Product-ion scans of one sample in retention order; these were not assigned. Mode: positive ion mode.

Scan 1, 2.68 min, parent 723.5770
data = [(723.570, 100), (721.330, 3), (664.489, 38), (550.405, 5), (540.487, 7), (184.083, 2), (104.105, 2), (86.099, 4), (59.961, 2), (51.064, 3)]

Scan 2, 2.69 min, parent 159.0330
data = [(137.053, 69), (120.023, 6), (119.039, 100), (110.039, 79), (94.042, 31), (92.025, 11), (82.043, 18), (67.029, 6), (65.016, 4), (55.031, 17)]

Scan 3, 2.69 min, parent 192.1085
data = [(172.125, 50), (147.032, 50), (146.064, 50), (120.081, 100), (119.036, 50), (103.060, 50), (96.076, 50), (91.057, 50), (59.050, 50), (43.017, 43)]

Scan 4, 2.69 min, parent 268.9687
data = [(137.069, 92), (136.067, 100), (119.039, 1), (57.035, 1)]

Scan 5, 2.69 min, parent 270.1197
data = [(138.066, 10), (137.067, 41), (136.066, 100), (119.038, 1), (57.033, 1)]

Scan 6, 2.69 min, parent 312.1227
data = [(138.071, 7), (137.069, 20), (136.883, 2), (136.066, 100), (120.046, 2), (119.041, 2), (113.045, 2), (101.042, 2), (99.027, 3), (71.013, 2)]

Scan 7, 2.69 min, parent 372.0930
data = [(191.023, 4), (177.010, 2), (165.005, 1), (137.064, 2), (136.067, 100), (122.994, 2), (119.036, 1), (112.055, 1)]

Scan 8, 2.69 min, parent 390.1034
data = [(372.104, 6), (289.079, 6), (258.057, 6), (253.925, 6), (191.018, 9), (159.034, 6), (136.064, 100), (97.029, 9), (92.023, 3), (58.065, 3)]

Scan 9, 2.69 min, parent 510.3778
data = [(510.379, 9), (492.364, 6), (184.081, 100), (181.015, 3), (137.069, 3), (136.069, 9), (104.108, 6), (96.114, 3), (86.104, 3), (71.076, 6)]

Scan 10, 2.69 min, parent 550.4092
data = [(550.412, 100), (532.398, 11), (510.392, 3), (367.332, 3), (184.081, 61), (104.110, 69), (86.100, 3), (60.084, 3), (58.984, 1), (40.057, 1)]

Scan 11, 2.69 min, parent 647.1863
data = [(550.412, 28), (532.388, 5), (512.123, 100), (511.144, 5), (184.081, 9), (137.064, 5), (136.066, 76), (119.044, 2), (104.118, 2), (86.096, 2)]

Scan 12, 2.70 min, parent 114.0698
data = [(114.071, 2), (44.052, 100), (43.031, 10)]

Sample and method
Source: Homo sapiens
MS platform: ABI Sciex 6600 TripleTOF
Sample: strain: MCF-7; genotype: wild type; material: breast cancer cells; chromatography: Reversed phase; ACQUITY UPLC BEH Amide (100 x 2.1mm,1.7um)
Title: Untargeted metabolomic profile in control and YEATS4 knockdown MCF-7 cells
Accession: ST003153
